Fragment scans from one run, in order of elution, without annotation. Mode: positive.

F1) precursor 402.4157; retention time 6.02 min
73.986[8.0]; 113.069[7.9];
183.049[7.7]; 198.085[11.0];
211.063[8.0]; 283.264[100.0];
283.299[24.9]; 284.266[24.1];
285.262[7.5]; 292.805[7.5];
293.132[8.8]; 294.073[9.7];
304.896[7.7]; 338.386[7.9];
363.976[7.7]; 381.706[8.2];
384.265[11.1]; 395.711[7.7]

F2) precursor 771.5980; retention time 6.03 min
152.149[48.9]; 184.078[63.3];
214.113[50.0]; 233.185[51.1];
307.193[51.1]; 331.653[61.1];
332.294[55.5]; 350.215[100.0];
374.094[54.4]; 390.897[50.0];
439.384[56.7]; 459.291[51.1];
463.257[50.0]; 598.284[61.1];
635.824[55.5]; 693.559[50.0];
747.533[51.1]; 767.449[72.2]

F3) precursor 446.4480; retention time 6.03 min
137.058[25.4]; 142.053[29.4];
158.999[24.8]; 177.020[26.6];
179.038[32.2]; 181.059[24.3];
184.070[31.6]; 276.995[26.6];
279.335[31.6]; 292.925[26.0];
315.178[24.8]; 326.027[35.6];
337.165[29.4]; 345.694[26.0];
419.186[37.3]; 424.168[26.0];
444.367[100.0]; 444.471[25.4]

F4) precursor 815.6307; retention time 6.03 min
226.944[87.5]; 248.927[80.4];
380.318[80.4]; 440.741[87.5];
471.132[78.6]; 492.276[98.2];
535.364[85.7]; 589.203[76.8];
649.788[89.3]; 657.488[83.9];
677.617[80.4]; 732.534[80.4];
741.859[85.7]; 801.337[91.1];
802.441[80.4]; 812.584[82.2];
813.395[92.8]; 813.499[100.0]

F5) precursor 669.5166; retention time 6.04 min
132.086[78.1]; 184.075[84.3];
228.165[81.2]; 262.160[92.1];
276.154[79.7]; 341.088[81.2];
371.159[79.7]; 488.051[98.4];
523.209[79.7]; 533.072[81.2];
599.846[87.5]; 615.325[79.7];
629.282[79.7]; 641.379[84.3];
642.408[85.9]; 650.360[100.0];
659.812[79.7]; 667.435[89.0]

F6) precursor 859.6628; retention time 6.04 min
149.960[50.0]; 158.963[70.0];
184.080[100.0]; 285.215[56.3];
357.039[55.0]; 474.168[66.3];
595.356[52.5]; 602.182[51.3];
629.457[83.8]; 653.510[51.3];
660.641[50.0]; 724.038[53.7];
748.315[52.5]; 755.490[51.3];
755.824[70.0]; 756.179[61.3];
838.440[61.3]; 856.584[58.7]

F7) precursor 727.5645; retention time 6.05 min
97.066[62.3]; 98.060[66.2];
151.112[71.4]; 159.104[62.3];
185.073[59.8]; 229.170[61.1];
271.164[65.0]; 324.870[68.9];
328.102[58.4]; 361.372[72.7];
425.222[63.6]; 466.306[59.8];
474.376[58.4]; 487.304[62.3];
593.973[61.1]; 709.887[65.0];
725.397[65.0]; 725.440[100.0]

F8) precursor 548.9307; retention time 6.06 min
105.070[70.4]; 138.045[65.5];
199.095[65.5]; 247.209[64.2];
250.089[63.0]; 298.171[67.9];
331.209[76.6]; 343.688[69.1];
380.738[76.6]; 477.262[61.7];
478.280[66.7]; 487.800[63.0];
507.300[100.0]; 527.272[63.0];
540.841[64.2]; 541.823[67.9];
547.241[65.5]; 547.386[63.0]

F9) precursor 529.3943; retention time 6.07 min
155.068[56.3]; 166.096[57.5];
177.111[100.0]; 183.147[57.5];
190.128[59.8]; 210.115[71.2];
221.142[58.6]; 240.087[56.3];
249.127[70.1]; 294.144[65.5];
314.175[73.6]; 365.362[79.3];
490.299[58.6]; 518.831[86.2];
519.305[66.7]; 526.305[90.8];
526.836[94.2]; 527.345[82.8]

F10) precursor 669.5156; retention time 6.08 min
109.103[69.1]; 120.085[86.8];
127.123[82.3]; 133.087[75.0];
137.102[78.0]; 184.080[100.0];
186.094[69.1]; 221.139[64.7];
236.144[63.2]; 339.172[67.7];
354.086[64.7]; 371.154[83.8];
389.904[75.0]; 439.241[64.7];
515.332[66.2]; 537.163[67.7];
654.527[64.7]; 667.387[76.5]

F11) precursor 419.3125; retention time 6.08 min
137.070[65.0]; 184.067[65.0];
220.140[63.4]; 278.111[86.7];
285.795[58.3]; 330.673[93.3];
331.922[68.4]; 333.171[86.7];
334.243[68.4]; 339.221[80.0];
341.231[60.0]; 347.708[100.0];
356.276[60.0]; 375.113[61.7];
390.277[76.7]; 410.240[60.0];
416.241[83.4]; 417.354[50.0]

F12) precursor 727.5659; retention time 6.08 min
112.085[59.5]; 175.074[55.7];
215.126[58.2]; 226.889[58.2];
243.149[55.7]; 292.243[60.8];
313.139[65.8]; 340.096[68.4];
378.868[69.6]; 407.275[59.5];
582.251[73.4]; 624.295[69.6];
645.234[72.1]; 649.831[77.2];
704.372[58.2]; 723.947[63.3];
725.441[100.0]; 725.610[67.1]

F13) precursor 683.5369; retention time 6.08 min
171.061[59.1]; 187.073[52.3];
196.137[51.2]; 234.173[53.4];
285.230[52.3]; 305.927[58.0];
377.669[54.6]; 381.137[55.7];
403.190[75.0]; 434.740[70.5];
507.295[100.0]; 550.111[58.0];
635.135[53.4]; 668.138[56.8];
679.932[54.6]; 680.901[52.3];
681.343[60.2]; 681.425[58.0]

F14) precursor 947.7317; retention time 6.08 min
174.112[83.9]; 181.141[88.7];
184.079[74.2]; 209.130[69.4];
226.953[74.2]; 238.167[90.3];
327.155[72.6]; 378.303[66.1];
505.935[96.8]; 617.893[100.0];
634.714[82.2]; 654.206[82.2];
754.368[83.9]; 809.103[69.4];
840.514[82.2]; 887.434[67.8];
892.455[72.6]; 944.978[93.5]

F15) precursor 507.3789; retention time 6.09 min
177.112[47.7]; 194.998[73.0];
251.175[41.5]; 311.202[42.3];
319.196[41.5]; 339.168[71.5];
355.221[54.6]; 400.043[42.3];
445.241[43.8]; 467.320[44.6];
496.302[53.1]; 496.367[43.1];
496.823[50.8]; 498.790[48.5];
504.290[53.8]; 504.822[79.2];
505.322[100.0]; 505.394[50.8]

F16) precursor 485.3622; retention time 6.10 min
104.087[57.3]; 105.072[59.4];
135.120[57.3]; 149.157[57.3];
155.098[57.3]; 199.123[67.7];
221.139[100.0]; 289.183[58.3];
309.155[60.4]; 333.212[97.9];
361.701[58.3]; 365.149[63.5];
401.168[62.5]; 411.227[72.9];
419.173[71.9]; 419.260[57.3];
449.266[65.6]; 483.325[70.9]

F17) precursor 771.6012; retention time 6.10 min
135.057[94.9]; 177.171[81.1];
217.103[87.9]; 262.044[84.5];
274.160[82.8]; 285.241[77.6];
356.125[79.3]; 444.226[81.1];
479.869[82.8]; 481.976[94.9];
499.283[82.8]; 685.718[100.0];
704.361[77.6]; 717.663[86.3];
728.320[82.8]; 730.368[84.5];
768.440[82.8]; 770.057[82.8]

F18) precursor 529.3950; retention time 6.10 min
157.107[62.0]; 189.076[48.9];
221.133[100.0]; 259.166[60.9];
275.132[63.0]; 278.240[52.2];
401.653[62.0]; 419.823[48.9];
440.250[50.0]; 463.274[55.4];
475.207[58.7]; 493.529[50.0];
496.260[57.6]; 506.279[50.0];
518.770[58.7]; 526.305[85.9];
526.832[96.7]; 527.838[51.1]

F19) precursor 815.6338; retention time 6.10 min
224.104[66.2]; 233.127[70.4];
237.114[66.2]; 248.163[63.4];
345.685[74.7]; 346.696[76.1];
439.332[70.4]; 461.210[66.2];
632.840[62.0]; 644.430[63.4];
646.447[63.4]; 666.873[64.8];
684.396[62.0]; 719.466[77.5];
751.452[64.8]; 811.564[91.6];
812.556[73.2]; 813.504[100.0]

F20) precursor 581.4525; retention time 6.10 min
127.071[77.3]; 162.140[68.2];
169.097[78.8]; 170.094[86.4];
199.031[74.3]; 199.093[86.4];
246.111[72.8]; 302.820[75.8];
309.123[71.2]; 309.280[81.9];
323.193[69.7]; 378.350[68.2];
380.327[100.0]; 447.679[69.7];
481.670[74.3]; 482.758[86.4];
538.303[84.9]; 579.430[87.9]

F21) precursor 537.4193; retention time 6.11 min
171.062[55.3]; 177.094[31.1];
188.018[36.0]; 215.044[42.2];
251.071[44.1]; 254.142[40.4];
259.114[33.5]; 276.140[31.1];
363.736[32.9]; 383.160[34.2];
391.257[34.2]; 410.244[39.1];
425.205[50.9]; 504.298[47.8];
507.297[100.0]; 515.280[35.4];
515.782[32.3]; 535.272[37.9]

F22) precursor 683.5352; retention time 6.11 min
116.093[81.0]; 125.056[77.6];
160.099[81.0]; 184.105[87.9];
199.144[86.2]; 200.097[87.9];
236.129[81.0]; 265.975[81.0];
285.123[74.1]; 289.186[98.2];
331.172[82.7]; 476.284[79.3];
548.311[100.0]; 573.150[79.3];
677.314[84.5]; 680.428[98.2];
680.513[89.6]; 681.416[86.2]

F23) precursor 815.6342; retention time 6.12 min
105.070[84.1]; 185.075[77.7];
258.148[79.4]; 394.183[71.4];
431.172[76.2]; 483.200[69.8];
495.432[69.8]; 496.380[71.4];
549.678[65.1]; 554.268[66.7];
596.871[88.9]; 652.853[82.5];
809.783[68.2]; 812.469[100.0];
812.567[74.6]; 812.656[88.9];
813.489[71.4]; 813.565[88.9]

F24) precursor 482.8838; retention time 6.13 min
127.146[43.1]; 133.082[41.4];
165.090[40.3]; 166.073[30.4];
228.131[29.3]; 268.086[29.8];
270.806[32.6]; 276.153[31.5];
291.232[37.0]; 309.113[29.8];
353.216[36.5]; 372.159[30.9];
409.431[31.5]; 411.223[100.0];
461.249[29.3]; 480.270[76.3];
480.396[44.2]; 481.275[70.7]

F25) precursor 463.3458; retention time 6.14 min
133.086[56.2]; 155.099[45.1];
177.114[82.0]; 221.139[72.2];
232.132[37.7]; 236.153[36.5];
247.208[34.8]; 265.170[45.1];
389.212[55.3]; 400.734[40.6];
452.283[49.2]; 452.791[65.6];
453.291[39.8]; 460.268[75.5];
460.769[64.8]; 460.800[52.1];
461.285[100.0]; 461.780[35.7]

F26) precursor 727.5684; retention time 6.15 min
184.071[100.0]; 195.116[71.9];
203.143[68.8]; 305.159[68.8];
305.768[70.3]; 331.169[84.4];
348.299[68.8]; 435.110[75.0];
482.287[82.8]; 545.855[76.6];
560.573[70.3]; 601.338[90.7];
668.849[75.0]; 684.303[82.8];
715.677[76.6]; 723.515[71.9];
724.464[81.2]; 725.687[84.4]

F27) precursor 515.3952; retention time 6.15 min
159.081[43.1]; 177.110[37.4];
189.166[43.9]; 215.109[39.8];
229.140[49.6]; 242.089[44.7];
257.194[44.7]; 266.086[39.8];
311.213[45.5]; 474.254[47.1];
485.293[100.0]; 485.794[40.6];
493.782[51.2]; 494.786[40.6];
506.970[37.4]; 507.741[37.4];
512.815[99.2]; 513.803[38.2]

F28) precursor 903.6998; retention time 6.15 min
119.082[72.7]; 155.064[71.2];
168.110[83.3]; 188.120[69.7];
226.959[72.7]; 241.124[80.3];
303.126[80.3]; 356.228[68.2];
431.193[68.2]; 479.229[68.2];
483.100[75.8]; 536.224[68.2];
565.261[68.2]; 588.347[75.8];
595.337[68.2]; 867.994[78.8];
885.865[75.8]; 900.622[100.0]

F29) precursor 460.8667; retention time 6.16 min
144.080[40.7]; 160.064[36.7];
165.091[52.7]; 215.121[55.3];
226.120[44.0]; 233.069[37.3];
333.226[37.3]; 385.712[36.7];
389.213[100.0]; 389.721[35.3];
409.653[40.7]; 415.314[35.3];
420.280[36.7]; 438.252[39.3];
451.235[44.7]; 452.286[39.3];
452.789[92.0]; 453.295[49.3]

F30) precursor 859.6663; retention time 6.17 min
184.071[48.1]; 199.147[44.4];
200.100[46.2]; 290.182[43.4];
323.176[51.9]; 331.086[46.2];
331.133[44.4]; 565.290[62.3];
569.428[50.0]; 617.375[47.2];
724.407[50.0]; 727.460[47.2];
737.069[52.8]; 773.497[49.1];
852.122[46.2]; 855.591[92.5];
856.578[100.0]; 857.491[52.8]

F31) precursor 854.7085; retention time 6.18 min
121.068[37.3]; 133.099[41.3];
185.078[32.7]; 209.162[36.7];
247.206[44.0]; 273.222[31.3];
291.230[100.0]; 323.190[34.7];
380.316[47.3]; 415.160[32.7];
548.098[36.0]; 687.795[36.0];
714.661[38.0]; 815.877[35.3];
837.552[57.3]; 838.556[38.0];
852.499[38.7]; 852.564[35.3]

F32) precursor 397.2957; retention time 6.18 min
125.037[46.5]; 127.150[49.5];
133.035[69.7]; 161.062[51.5];
192.095[49.5]; 199.105[59.6];
243.152[53.6]; 252.935[56.6];
259.099[52.5]; 266.281[46.5];
288.156[53.6]; 306.234[57.6];
343.655[61.6]; 367.816[50.5];
394.227[49.5]; 394.739[100.0];
395.224[78.8]; 395.352[47.5]

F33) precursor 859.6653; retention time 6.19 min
184.074[38.8]; 773.421[49.1];
855.586[100.0]; 856.588[41.6]

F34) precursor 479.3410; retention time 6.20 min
55.972[17.9]; 97.030[100.0];
104.968[18.2]; 138.974[46.6];
162.973[26.0]; 176.002[19.5];
194.999[86.9]; 196.003[32.6];
219.002[59.6]; 237.011[42.7];
308.293[21.8]; 339.289[50.1];
348.236[17.6]; 438.229[18.2];
474.298[30.6]; 476.193[18.6];
476.393[32.9]; 477.395[24.4]

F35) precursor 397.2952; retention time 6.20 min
133.083[29.6]; 142.949[30.3];
177.111[59.2]; 187.039[38.2];
221.151[29.0]; 247.093[30.9];
270.146[30.3]; 295.186[28.3];
312.151[34.2]; 319.218[45.4];
334.204[36.9]; 347.142[32.9];
347.257[33.5]; 357.145[62.5];
363.186[34.9]; 394.227[37.5];
394.730[100.0]; 395.227[55.3]

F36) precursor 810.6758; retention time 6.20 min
121.063[41.8]; 133.085[79.9];
221.160[24.2]; 239.077[25.8];
247.206[100.0]; 282.178[23.7];
291.230[67.0]; 292.226[25.3];
293.237[23.7]; 366.074[26.3];
419.355[26.8]; 466.835[24.7];
501.245[36.1]; 749.791[25.8];
765.647[24.7]; 790.562[25.8];
793.526[33.0]; 808.544[30.4]

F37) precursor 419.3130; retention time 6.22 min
96.878[22.5]; 121.067[22.1];
133.086[31.6]; 160.079[21.7];
166.093[23.8]; 173.134[22.1];
177.115[25.8]; 199.094[36.9];
199.130[25.8]; 226.093[24.2];
253.084[22.1]; 259.113[25.0];
333.197[21.7]; 366.203[24.6];
416.245[100.0]; 416.744[90.2];
417.245[70.1]; 417.756[31.1]

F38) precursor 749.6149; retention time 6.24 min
131.069[34.3]; 133.087[100.0];
135.083[49.5]; 147.081[27.4];
165.097[39.0]; 175.097[38.6];
177.114[67.8]; 221.136[34.3];
247.204[47.3]; 248.208[39.7];
255.156[39.7]; 265.166[37.5];
291.231[83.7]; 309.188[44.0];
317.243[27.8]; 397.241[54.5];
623.371[30.7]; 683.434[61.0]

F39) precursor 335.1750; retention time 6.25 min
117.886[52.1]; 120.092[56.3];
133.081[71.8]; 137.971[63.4];
178.825[57.8]; 216.082[88.7];
241.078[81.7]; 245.074[53.5];
263.251[67.6]; 267.119[91.6];
269.188[53.5]; 287.153[59.1];
292.945[53.5]; 294.169[60.6];
315.673[57.8]; 317.205[69.0];
324.114[64.8]; 333.208[100.0]

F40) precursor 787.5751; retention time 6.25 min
156.101[50.6]; 172.167[51.7];
202.058[48.3]; 247.210[100.0];
264.981[49.4]; 269.149[51.7];
305.111[58.4]; 317.251[51.7];
321.123[48.3]; 373.194[68.5];
439.788[59.5]; 474.294[49.4];
537.326[49.4]; 723.711[62.9];
743.421[53.9]; 754.260[49.4];
771.490[51.7]; 783.440[58.4]

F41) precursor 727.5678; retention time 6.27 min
723.504[100.0]

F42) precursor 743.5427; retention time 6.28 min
182.951[25.3]; 191.002[22.6];
211.089[23.0]; 219.117[22.6];
221.142[22.1]; 244.006[20.7];
309.201[20.7]; 311.220[27.2];
396.712[21.7]; 405.311[22.1];
407.019[20.7]; 499.276[23.5];
583.362[23.0]; 610.006[22.6];
699.409[21.7]; 737.048[21.2];
739.464[33.6]; 741.456[100.0]

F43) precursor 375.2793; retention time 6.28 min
116.036[15.7]; 134.977[17.7];
161.062[17.4]; 180.107[15.4];
231.069[15.1]; 233.079[20.0];
240.106[16.4]; 284.266[16.4];
287.197[15.4]; 303.674[18.0];
330.037[17.0]; 334.666[17.4];
345.934[21.6]; 365.279[16.7];
372.217[45.9]; 372.718[100.0];
373.160[18.4]; 373.721[15.4]

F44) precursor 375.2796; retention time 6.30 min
140.054[16.5]; 149.145[20.3];
166.071[20.7]; 182.067[25.6];
217.043[18.4]; 218.090[19.6];
243.022[18.1]; 243.115[18.8];
279.224[17.7]; 279.763[19.9];
293.142[22.2]; 295.200[18.4];
313.182[23.7]; 333.884[20.3];
354.195[18.4]; 372.216[33.5];
372.717[100.0]; 373.220[60.1]

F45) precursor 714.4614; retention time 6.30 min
132.100[46.3]; 158.102[45.4];
161.100[71.2]; 184.078[46.3];
236.151[48.1]; 238.155[46.3];
348.155[49.1]; 413.136[51.8];
489.278[55.5]; 603.277[72.2];
609.289[47.2]; 623.278[46.3];
625.127[51.8]; 666.495[100.0];
684.314[50.0]; 684.493[73.1];
702.912[56.5]; 711.426[48.1]

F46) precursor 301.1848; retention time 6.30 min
107.970[70.7]; 133.088[63.8];
136.121[81.1]; 141.135[62.1];
147.089[93.1]; 188.983[65.5];
189.115[63.8]; 204.015[62.1];
208.185[65.5]; 230.172[69.0];
234.984[62.1]; 258.285[65.5];
261.037[100.0]; 272.174[65.5];
283.262[79.3]; 284.050[70.7];
287.197[69.0]; 298.313[62.1]

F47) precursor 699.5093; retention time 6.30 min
128.106[58.8]; 133.086[80.0];
183.113[70.0]; 247.212[60.0];
314.207[57.5]; 317.181[61.3];
346.212[60.0]; 381.310[58.8];
420.191[100.0]; 499.165[61.3];
510.817[83.8]; 567.137[98.8];
569.267[57.5]; 599.408[60.0];
611.452[62.5]; 624.147[60.0];
695.425[70.0]; 697.433[72.5]

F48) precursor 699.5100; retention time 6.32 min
104.113[78.3]; 122.099[89.9];
217.072[88.4]; 226.952[69.6];
288.921[72.4]; 341.254[73.9];
372.214[71.0]; 372.244[66.7];
373.132[65.2]; 379.280[68.1];
393.232[79.7]; 419.185[100.0];
474.376[68.1]; 496.368[68.1];
643.735[72.4]; 683.429[68.1];
689.894[73.9]; 691.348[88.4]

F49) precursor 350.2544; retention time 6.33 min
100.994[53.4]; 116.029[62.5];
132.048[68.2]; 133.099[48.9];
161.065[55.7]; 219.182[52.3];
233.070[100.0]; 239.098[63.6];
251.088[50.0]; 252.205[75.0];
275.126[51.1]; 277.096[88.6];
303.881[55.7]; 319.171[50.0];
321.117[53.4]; 328.189[72.7];
330.695[65.9]; 347.130[52.3]

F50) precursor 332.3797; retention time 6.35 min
69.000[22.7]; 91.054[17.7];
136.112[22.7]; 151.010[23.2];
186.122[22.1]; 200.931[26.5];
207.107[19.9]; 240.267[100.0];
241.266[46.4]; 267.926[28.2];
294.233[27.6]; 304.201[28.2];
330.276[27.6]; 330.333[30.4]

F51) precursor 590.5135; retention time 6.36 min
131.073[22.8]; 133.086[35.0];
149.135[21.5]; 163.112[25.3];
185.081[21.9]; 247.203[42.6];
255.159[24.9]; 257.127[21.9];
291.232[38.0]; 301.143[31.6];
309.205[27.8]; 351.243[21.9];
447.258[24.9]; 469.242[38.0];
509.269[36.7]; 573.399[100.0];
574.399[54.0]; 588.442[49.0]

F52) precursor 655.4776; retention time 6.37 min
133.088[83.3]; 166.083[80.3];
287.099[72.7]; 311.104[74.2];
350.203[77.2]; 376.163[81.8];
380.245[81.8]; 465.786[83.3];
479.207[81.8]; 520.245[87.9];
553.412[77.2]; 572.804[92.4];
596.940[83.3]; 649.878[89.4];
652.413[81.8]; 653.307[75.8];
653.360[98.5]; 653.411[100.0]

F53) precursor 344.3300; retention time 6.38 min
131.062[6.3]; 137.128[6.5];
151.152[6.0]; 159.124[7.0];
163.146[10.9]; 217.057[6.1];
233.226[21.6]; 234.231[7.4];
251.235[23.9]; 267.116[6.1];
267.274[10.3]; 279.211[6.0];
280.269[10.7]; 286.934[6.1];
301.138[32.2]; 326.268[100.0];
327.272[24.8]; 328.270[16.3]

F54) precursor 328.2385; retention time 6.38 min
137.135[42.4]; 144.066[40.0];
160.059[44.8]; 167.085[44.0];
183.080[44.8]; 189.041[52.0];
205.093[48.0]; 218.099[41.6];
233.068[100.0]; 234.070[48.0];
239.040[41.6]; 240.263[43.2];
250.105[43.2]; 251.074[39.2];
298.140[44.8]; 309.667[44.8];
321.119[64.8]; 326.266[52.8]

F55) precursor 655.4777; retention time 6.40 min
153.093[58.2]; 184.070[84.8];
201.148[58.2]; 264.122[58.2];
359.238[57.0]; 396.680[59.5];
404.241[70.9]; 421.386[58.2];
448.725[60.8]; 521.244[63.3];
556.500[58.2]; 593.367[59.5];
613.464[70.9]; 617.428[60.8];
624.728[69.6]; 647.364[59.5];
653.232[100.0]; 653.436[83.5]

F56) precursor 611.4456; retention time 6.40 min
165.018[66.3]; 173.129[62.8];
181.123[58.1]; 184.077[65.1];
200.032[66.3]; 241.142[55.8];
259.124[68.6]; 299.113[66.3];
329.245[59.3]; 399.252[60.5];
431.180[72.1]; 438.263[72.1];
457.194[59.3]; 466.237[57.0];
509.338[58.1]; 534.290[57.0];
553.856[66.3]; 608.395[100.0]

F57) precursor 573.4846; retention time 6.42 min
133.086[74.4]; 163.110[21.6];
165.090[30.9]; 175.096[23.5];
177.112[61.2]; 221.138[44.3];
246.192[23.8]; 247.204[34.8];
273.223[27.5]; 291.232[74.4];
292.235[50.7]; 317.249[31.1];
335.256[70.7]; 360.208[26.9];
379.283[28.2]; 447.258[100.0];
448.263[24.5]; 529.371[23.2]

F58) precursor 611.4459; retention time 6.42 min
129.991[65.5]; 200.953[53.6];
227.105[58.3]; 233.070[58.3];
279.170[79.8]; 296.969[64.3];
338.026[69.1]; 363.299[53.6];
421.663[65.5]; 438.236[66.7];
457.219[72.6]; 459.835[53.6];
513.671[57.1]; 524.852[65.5];
530.762[69.1]; 567.326[100.0];
569.360[92.9]; 596.409[60.7]

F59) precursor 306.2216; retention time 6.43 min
109.099[74.6]; 139.057[96.9];
146.055[73.0]; 147.113[71.4];
182.066[66.7]; 190.067[100.0];
207.056[73.0]; 231.940[82.6];
233.069[69.9]; 237.093[76.2];
252.230[68.3]; 257.005[69.9];
259.089[92.1]; 263.075[87.3];
265.074[77.8]; 266.144[76.2];
270.233[77.8]; 287.225[69.9]

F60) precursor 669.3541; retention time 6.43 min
488.192[15.6]; 503.203[20.7];
539.222[18.8]; 551.231[24.1];
552.230[20.7]; 553.243[51.4];
554.245[30.5]; 565.209[26.2];
566.237[27.3]; 567.226[31.3];
568.222[34.3]; 580.234[22.4];
581.240[18.6]; 582.246[53.7];
583.252[29.2]; 667.239[100.0];
667.388[25.2]; 669.347[19.7]

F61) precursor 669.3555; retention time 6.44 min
511.237[16.0]; 523.239[14.0];
533.213[28.1]; 536.252[15.6];
551.227[15.8]; 552.237[28.0];
553.243[47.9]; 554.245[46.0];
555.252[20.7]; 565.213[24.8];
567.221[92.3]; 568.230[18.8];
580.232[30.9]; 582.244[100.0];
583.245[38.8]; 610.232[15.8];
667.238[87.1]; 667.399[31.1]

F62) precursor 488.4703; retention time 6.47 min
133.086[8.6]; 146.092[8.9];
172.013[7.9]; 191.107[7.9];
236.149[100.0]; 237.151[13.6];
254.152[7.6]; 360.200[11.2];
378.671[9.2]; 413.329[8.5];
443.161[9.7]; 447.014[7.9];
471.394[10.4]; 478.348[8.8];
485.291[17.6]; 485.346[7.8];
485.786[18.5]; 486.295[14.1]

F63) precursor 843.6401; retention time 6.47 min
129.106[43.5]; 161.129[48.7];
177.089[45.2]; 184.074[100.0];
209.119[46.1]; 234.195[46.1];
246.121[48.7]; 281.166[47.8];
339.143[42.6]; 372.298[40.0];
421.271[41.7]; 460.403[40.0];
495.157[44.3]; 589.764[45.2];
757.194[40.0]; 772.503[60.0];
839.575[55.7]; 841.902[40.0]

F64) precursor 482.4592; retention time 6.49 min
97.043[11.1]; 161.094[11.3];
194.998[18.1]; 237.009[21.0];
271.151[11.5]; 291.030[10.3];
291.229[15.0]; 300.688[12.6];
317.268[10.5]; 359.203[44.5];
360.211[24.7]; 379.315[31.9];
395.311[100.0]; 396.316[33.1];
407.206[23.9]; 431.315[10.9];
479.269[71.8]; 480.271[62.8]

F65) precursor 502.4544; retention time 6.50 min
107.064[20.2]; 133.085[26.3];
171.064[33.7]; 199.102[20.2];
232.126[17.8]; 237.161[18.9];
247.206[32.3]; 291.232[25.6];
315.177[19.2]; 335.259[23.9];
353.333[18.5]; 359.205[100.0];
374.242[18.9]; 478.763[17.8];
485.350[64.6]; 486.351[25.6];
499.365[33.0]; 500.392[54.9]

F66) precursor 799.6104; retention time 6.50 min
243.121[39.7]; 275.076[42.0];
323.050[37.4]; 341.264[45.8];
380.263[45.0]; 499.282[37.4];
552.567[42.8]; 575.217[39.7];
585.076[40.5]; 585.297[41.2];
610.336[39.7]; 667.369[40.5];
728.457[38.2]; 729.472[100.0];
776.910[38.9]; 796.545[47.3];
797.505[48.1]; 799.607[48.1]

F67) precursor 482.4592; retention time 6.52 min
121.064[20.4]; 165.089[27.5];
181.046[12.6]; 195.000[28.0];
237.005[14.1]; 247.205[29.0];
359.209[35.5]; 379.317[27.3];
380.314[20.6]; 395.313[100.0];
396.316[44.3]; 397.321[15.3];
435.257[12.8]; 448.266[16.8];
479.274[79.0]; 479.324[25.4];
480.270[68.1]; 480.319[15.6]

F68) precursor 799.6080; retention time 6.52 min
179.112[65.7]; 223.150[67.1];
236.151[78.6]; 257.098[67.1];
290.165[70.0]; 311.317[70.0];
356.922[85.7]; 436.779[78.6];
476.395[71.4]; 518.166[70.0];
550.208[65.7]; 598.206[74.3];
727.449[84.3]; 728.460[100.0];
739.454[77.1]; 789.914[77.1];
796.600[71.4]; 797.425[68.6]

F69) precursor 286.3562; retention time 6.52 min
107.087[24.5]; 113.986[20.4];
115.042[24.1]; 127.075[20.1];
140.146[16.8]; 144.100[15.7];
207.133[19.3]; 209.087[16.8];
224.144[16.4]; 233.072[20.1];
233.097[18.6]; 243.238[19.3];
248.164[15.7]; 268.298[16.8];
269.165[19.7]; 277.156[16.8];
284.160[100.0]; 284.326[70.1]

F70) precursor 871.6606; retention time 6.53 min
164.934[38.1]; 184.069[100.0];
185.078[54.0]; 249.152[43.6];
301.164[50.0]; 305.252[37.3];
383.233[39.7]; 455.476[38.9];
541.107[41.3]; 553.311[41.3];
691.328[41.3]; 703.287[44.5];
711.224[36.5]; 737.583[38.1];
801.132[42.1]; 801.386[42.8];
816.553[49.2]; 868.596[42.8]

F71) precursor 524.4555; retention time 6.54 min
104.106[48.1]; 133.084[35.0];
184.071[100.0]; 185.074[27.4];
222.182[21.4]; 241.136[23.7];
282.990[20.3]; 403.365[20.3];
435.299[48.1]; 451.495[27.4];
456.229[25.9]; 468.227[22.2];
521.301[26.3]; 522.295[36.5];
522.381[27.8]; 522.594[36.5];
522.737[21.8]; 522.787[22.9]

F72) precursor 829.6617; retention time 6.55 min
104.110[79.8]; 179.086[74.3];
184.030[70.3]; 226.949[71.6];
236.141[64.9]; 243.180[60.8];
260.150[64.9]; 369.239[74.3];
443.122[73.0]; 488.598[62.2];
499.349[73.0]; 523.256[64.9];
529.378[66.2]; 597.248[68.9];
817.508[68.9]; 825.961[70.3];
826.592[100.0]; 827.460[71.6]

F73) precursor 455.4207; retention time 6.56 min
107.850[14.9]; 119.998[14.9];
129.062[19.8]; 130.048[100.0];
147.076[37.6]; 171.080[15.7];
173.137[14.9]; 184.076[16.9];
196.109[18.4]; 313.265[17.5];
326.301[22.5]; 393.996[18.1];
420.313[14.0]; 421.310[27.4];
434.747[14.3]; 437.333[51.3];
438.340[19.8]; 453.268[17.5]

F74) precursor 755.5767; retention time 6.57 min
135.079[78.7]; 143.082[68.0];
158.958[68.0]; 191.181[65.4];
200.106[76.0]; 225.193[66.7];
275.179[73.3]; 302.159[69.3];
365.658[73.3]; 395.309[100.0];
482.385[77.4]; 527.276[65.4];
529.153[72.0]; 537.396[73.3];
683.427[82.7]; 719.500[66.7];
751.500[77.4]; 753.546[88.0]

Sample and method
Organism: Cyanobacteria
Acquired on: maXis
Preparation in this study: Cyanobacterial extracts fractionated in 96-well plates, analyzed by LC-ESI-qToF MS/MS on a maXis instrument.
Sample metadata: method: LC-ESI-qToF MS/MS, maXis
Title: Cyanobacteria
